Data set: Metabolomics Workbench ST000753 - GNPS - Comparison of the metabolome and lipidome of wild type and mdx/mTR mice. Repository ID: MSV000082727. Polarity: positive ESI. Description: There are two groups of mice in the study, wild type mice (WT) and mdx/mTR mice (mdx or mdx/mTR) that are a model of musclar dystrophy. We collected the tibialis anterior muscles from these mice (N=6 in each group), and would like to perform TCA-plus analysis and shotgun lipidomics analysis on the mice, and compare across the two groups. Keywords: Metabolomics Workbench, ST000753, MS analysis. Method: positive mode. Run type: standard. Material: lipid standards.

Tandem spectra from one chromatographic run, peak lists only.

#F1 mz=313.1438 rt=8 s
m/z = 59.0649 91.0552 121.0255 149.0230 205.0880 212.0565 239.0734 271.9451 296.2294 313.1466
Relative intensity = 0.028 0.756 0.022 1.000 0.357 0.021 0.036 0.034 0.020 0.608

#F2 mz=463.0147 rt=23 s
m/z = 104.9928 135.0027 186.9959 217.0072 217.0795 269.0015 299.0086 299.0782 381.0823 463.0135
Relative intensity = 0.024 0.601 0.057 0.076 0.066 0.054 1.000 0.027 0.042 0.434

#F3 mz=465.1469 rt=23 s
m/z = 104.9932 186.9945 301.1404 383.0851 465.1501
Relative intensity = 0.059 0.178 1.000 0.022 0.154

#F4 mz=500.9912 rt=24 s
m/z = 90.9784 104.9915 135.0022 172.9783 186.9943 254.9840 255.0550 268.9982 299.0114 336.9821 336.9955 344.9948 351.0035 418.9885 419.0629 433.0052 440.9795 500.9935
Relative intensity = 0.021 0.160 0.029 0.072 0.633 0.478 0.035 1.000 0.031 0.046 0.076 0.022 0.099 0.448 0.028 0.211 0.037 0.899

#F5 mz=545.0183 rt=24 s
m/z = 135.0033 186.9941 217.0044 217.0782 268.9968 269.0354 299.0081 299.0821 380.9844 381.0168 381.0865 402.9889 432.9946 463.0116 463.0853 485.0991 493.0139 545.0180
Relative intensity = 0.406 0.102 0.070 0.097 0.139 0.022 1.000 0.049 0.029 0.077 0.089 0.021 0.049 0.362 0.047 0.027 0.023 0.948

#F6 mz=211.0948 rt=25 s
m/z = 60.0536 88.9771 98.9852 104.9939 105.0341 128.9525 128.9818 129.0526 149.0603 150.9929 151.0085 151.1013 193.0854 211.0962
Relative intensity = 0.025 0.046 0.024 0.025 0.046 0.028 0.009 0.244 0.139 0.010 0.030 0.020 0.034 1.000

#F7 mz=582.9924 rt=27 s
m/z = 128.9546 135.0022 187.0002 232.9657 268.9940 292.9603 314.9748 350.9953 374.9730 396.9745 414.9453 418.9914 432.9985 478.9612 500.9524 500.9720 500.9982 502.9509 504.8741 515.0237 522.8786 522.9125 522.9996 582.9851
Relative intensity = 0.166 0.085 0.511 0.074 0.772 0.250 0.130 0.091 0.189 0.194 0.198 0.723 0.422 0.160 0.109 0.118 0.600 0.219 0.109 0.055 0.167 0.111 0.111 1.000

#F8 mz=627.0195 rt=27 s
m/z = 128.9506 135.0063 226.9892 268.9989 297.0742 299.0144 320.9250 344.9753 380.9508 397.0088 402.9521 452.9031 462.9258 462.9607 463.0203 504.9233 544.9515 545.0455 548.8563 564.8864 566.9239 566.9403 566.9715 583.0423 590.8094
Relative intensity = 0.060 0.061 0.158 0.172 0.045 0.363 0.047 0.049 0.256 0.157 0.105 0.168 0.113 0.875 0.282 0.393 0.306 0.490 0.246 0.125 1.000 0.125 0.312 0.063 0.128

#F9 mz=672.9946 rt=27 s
m/z = 128.9506 262.9804 344.9828 409.1645 508.9879 534.8784 550.8040 550.8752 566.8926 568.8804 568.9359 585.0480 590.9620 610.8294 610.9151 612.8910 612.9015 613.0046 672.9883
Relative intensity = 0.112 0.447 1.000 0.159 0.896 0.137 0.046 0.185 0.141 0.282 0.188 0.048 0.527 0.097 0.243 0.146 0.244 0.195 0.520

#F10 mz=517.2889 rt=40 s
m/z = 102.1291 103.0871 103.1327 119.0883 415.2180 517.2960
Relative intensity = 0.102 0.161 0.035 0.023 0.031 1.000

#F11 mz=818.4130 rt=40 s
m/z = 105.0725 119.0857 135.0802 267.1228 281.1364 387.1762 397.2044 404.2089 415.2108 432.2375 818.4146
Relative intensity = 0.022 0.126 0.036 0.061 0.068 0.279 0.031 0.223 1.000 0.463 0.367

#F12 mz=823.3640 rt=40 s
m/z = 409.1625 437.1925 823.3621
Relative intensity = 0.278 1.000 0.449

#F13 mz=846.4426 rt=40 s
m/z = 119.0864 135.0807 281.1398 415.2095 432.2382 846.4440
Relative intensity = 0.078 0.023 0.050 1.000 0.485 0.364

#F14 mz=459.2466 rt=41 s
m/z = 59.0678 119.0858 120.0932 135.0798 181.0807 301.1409 315.1843 334.9003 398.9075 398.9610 415.2036 441.2743 442.2034 442.2260 442.3111 459.2463
Relative intensity = 0.027 0.189 0.030 0.020 0.047 0.772 0.015 0.016 0.058 0.017 0.074 0.037 0.257 0.024 0.028 1.000

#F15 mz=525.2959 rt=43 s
m/z = 110.0662 111.0618 111.0911 301.1334 301.1497 338.9314 415.2100 437.1787 465.1782 481.0107 490.2062 525.2889
Relative intensity = 0.058 0.033 1.000 0.118 0.091 0.142 0.120 0.116 0.040 0.068 0.185 0.899

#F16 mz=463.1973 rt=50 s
m/z = 59.0621 214.9585 278.9233 298.8679 298.9228 298.9462 301.1343 322.9059 338.8715 340.7891 341.0145 342.0102 342.9518 342.9891 344.0433 356.9269 358.9344 359.0111 380.9509 380.9622 380.9942 381.2518 400.9270 400.9355 401.0160 402.8822 402.9020 403.0635 403.2265 418.8913 426.8134 430.0876 445.0992 446.1232 446.2299 463.1993
Relative intensity = 0.266 0.025 0.021 0.007 0.029 0.033 0.066 0.008 0.047 0.008 0.039 0.107 0.023 0.023 0.008 0.008 0.070 0.048 0.016 0.041 0.016 0.025 0.085 0.021 0.025 0.042 0.051 0.017 0.051 0.032 0.026 0.066 0.056 0.060 0.027 1.000

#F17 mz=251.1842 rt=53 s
m/z = 59.0533 65.0469 95.0885 98.9821 121.0268 128.9538 149.0230 149.0556 173.9673 177.0523 190.9933 191.0178 205.0834 205.1226 233.1183 233.1791 234.1854
Relative intensity = 0.058 0.027 0.021 0.021 0.108 0.027 1.000 0.048 0.024 0.196 0.029 0.025 0.026 0.069 0.147 0.037 0.028

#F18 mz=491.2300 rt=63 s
m/z = 59.0625 169.0860 280.9995 304.9329 320.9651 327.0305 364.9432 402.9645 412.8818 428.8674 430.8412 430.9320 430.9818 431.1327 491.2255
Relative intensity = 0.162 0.016 0.020 0.021 0.033 0.022 0.035 0.036 0.037 0.038 0.088 0.141 0.151 0.075 1.000

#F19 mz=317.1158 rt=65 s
m/z = 59.0657 98.9750 178.9305 214.9385 246.2374 256.9662 256.9991 257.0681 257.1896 257.9690 274.2826 281.2589 282.2479 282.2550 298.8708 299.1710 300.2632 317.1134
Relative intensity = 0.042 0.094 0.032 0.044 0.032 0.936 0.029 0.019 0.039 0.084 0.030 0.105 0.066 0.054 0.042 0.087 0.021 1.000

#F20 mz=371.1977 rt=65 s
m/z = 59.0629 129.0499 129.0578 164.9511 166.9564 268.2618 268.9712 274.2820 275.2762 289.1520 292.8828 308.8719 308.8892 352.9520 371.1961
Relative intensity = 0.906 0.023 0.059 0.035 0.049 0.110 0.103 0.033 0.134 0.103 0.092 0.024 0.024 0.025 1.000

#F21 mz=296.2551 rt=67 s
m/z = 121.0297 149.0235 205.0851 279.1593 296.2560
Relative intensity = 0.027 1.000 0.183 0.258 0.247

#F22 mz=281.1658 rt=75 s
m/z = 121.0273 122.0303 123.0338 149.0227 150.0268 151.0284 205.0854 206.0906 207.0888 281.1658
Relative intensity = 0.030 0.040 0.035 0.626 0.751 1.000 0.031 0.098 0.272 0.298

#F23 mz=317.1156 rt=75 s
m/z = 59.0618 88.1101 98.9736 102.0929 128.9518 196.9540 214.9443 256.2639 256.9653 257.9420 282.2463 300.2200 317.1128
Relative intensity = 0.073 0.020 0.074 0.043 0.024 0.015 0.016 0.017 0.712 0.068 0.143 0.018 1.000

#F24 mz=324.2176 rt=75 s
m/z = 59.0521 88.1138 97.0661 149.0212 158.0112 203.1252 205.0826 263.9817 279.1631 289.1523 306.2477 307.1659 307.1956 307.2216 324.2173
Relative intensity = 0.021 0.038 0.080 0.337 0.017 0.077 0.037 0.088 0.237 0.034 0.095 0.024 0.071 0.095 1.000

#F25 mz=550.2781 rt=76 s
m/z = 119.0544 119.0866 129.0563 265.1043 399.1739 399.2060 533.2223 533.2573 550.2820
Relative intensity = 0.030 0.429 0.023 0.089 0.162 0.027 0.095 1.000 0.669

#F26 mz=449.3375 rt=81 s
m/z = 59.0628 88.1092 88.1212 171.1293 171.1470 301.1415 344.8933 367.1152 369.2988 386.9777 389.0197 389.1004 431.3564 449.3317
Relative intensity = 0.387 0.059 0.008 0.013 0.047 0.036 0.029 0.039 0.017 0.020 0.030 0.010 0.043 1.000

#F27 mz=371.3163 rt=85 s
m/z = 57.0700 59.0626 59.0889 83.0499 88.1126 111.0432 128.9487 129.0566 147.0618 166.9493 241.1759 244.9203 249.0427 259.1792 267.0113 268.2589 268.9694 268.9834 311.0561 311.1195 326.9140 353.1707 353.2675 354.3162 354.3321 355.0741 355.2267 371.3190
Relative intensity = 0.024 1.000 0.025 0.030 0.079 0.088 0.037 0.227 0.065 0.192 0.063 0.025 0.038 0.091 0.112 0.040 0.106 0.027 0.029 0.043 0.132 0.091 0.030 0.091 0.061 0.076 0.122 0.296

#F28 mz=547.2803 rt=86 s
m/z = 59.0629 133.0811 383.1406 404.2433 487.0633 487.2455 530.3588 530.3727 530.3940 547.2792
Relative intensity = 0.115 0.008 0.021 0.010 0.005 0.015 0.009 0.018 0.024 1.000

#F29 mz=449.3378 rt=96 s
m/z = 59.0628 88.1138 171.0651 171.1482 301.1384 414.2950 449.3335
Relative intensity = 0.425 0.022 0.009 0.036 0.023 0.015 1.000

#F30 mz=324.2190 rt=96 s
m/z = 97.0639 115.0799 149.0263 205.0766 205.0918 279.1486 279.1655 289.1618 289.1786 289.2002 306.2397 307.1790 307.1975 324.2154
Relative intensity = 0.028 0.010 0.153 0.014 0.027 0.032 0.188 0.033 0.033 0.065 0.050 0.050 0.067 1.000

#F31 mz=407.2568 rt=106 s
m/z = 57.0722 59.0643 85.1016 87.0560 98.9827 109.1001 129.0526 129.1019 149.0237 149.0426 155.0096 222.8818 223.0618 253.2535 286.9720 301.1401 346.9321 346.9689 407.2555
Relative intensity = 0.008 0.022 0.008 0.032 0.020 0.008 0.050 0.102 0.011 0.007 0.273 0.014 0.018 0.066 0.013 0.135 0.014 0.007 1.000

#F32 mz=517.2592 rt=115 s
m/z = 59.0630 104.1095 105.0710 105.1118 119.0486 119.0859 133.0643 161.0224 223.1476 239.0915 239.1189 263.1296 293.1044 301.1363 328.3038 338.9877 369.1563 374.9341 383.1824 397.1662 397.1892 397.2032 414.2671 433.9759 438.9284 454.9553 456.9405 457.2889 457.3049 458.2877 473.1301 487.1910 500.3711 515.5843 515.6115 517.2585
Relative intensity = 0.015 0.023 0.030 0.015 0.021 0.244 0.024 0.011 0.013 0.021 0.018 0.021 0.015 0.018 0.014 0.019 0.015 0.011 0.045 0.036 0.010 0.015 0.028 0.013 0.016 0.011 0.051 0.039 0.023 0.136 0.011 0.009 0.012 0.009 0.015 1.000

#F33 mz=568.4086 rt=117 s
m/z = 184.0732 492.3431 510.3550 568.4077
Relative intensity = 0.119 0.063 1.000 0.145

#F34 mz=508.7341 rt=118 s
m/z = 184.0760 230.2407 230.2536
Relative intensity = 1.000 0.124 0.124

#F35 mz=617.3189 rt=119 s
m/z = 452.2085 473.2615 532.3332 617.3151
Relative intensity = 0.040 0.271 1.000 0.900

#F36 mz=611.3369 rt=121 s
m/z = 104.1058 184.0719 203.0034 285.0218 333.1656 355.0841 356.0664 433.2053 434.1988 445.1994 455.2001 473.2666 492.2299 492.3449 493.2998 495.2664 495.2783 497.7558 510.3540 511.3514 511.3735 512.3693 527.2112 532.3337 532.3613 540.3132 548.3159 549.2993 549.3341 551.2975 552.2158 553.3732 581.3167 602.8774 605.3709 609.3014
Relative intensity = 0.159 0.095 0.031 0.049 0.041 0.026 0.036 0.029 0.029 0.029 0.048 0.184 0.025 0.105 0.031 0.050 0.031 0.039 1.000 0.035 0.044 0.032 0.197 0.238 0.045 0.039 0.070 0.478 0.065 0.180 0.041 0.039 0.108 0.043 0.027 0.028

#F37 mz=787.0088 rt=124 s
m/z = 473.2639 532.3358 787.0073
Relative intensity = 0.171 1.000 0.273

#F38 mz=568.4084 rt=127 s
m/z = 104.1082 184.0734 492.3448 510.3552 568.4059
Relative intensity = 0.022 0.102 0.063 1.000 0.189

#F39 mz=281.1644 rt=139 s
m/z = 121.0301 122.0322 123.0335 149.0230 150.0268 151.0281 205.0857 206.0893 207.0923 281.1656
Relative intensity = 0.049 0.046 0.025 0.625 0.874 1.000 0.054 0.120 0.226 0.378

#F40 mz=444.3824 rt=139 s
m/z = 59.0616 59.0705 166.1028 427.2370 427.3676
Relative intensity = 1.000 0.143 0.160 0.257 0.386
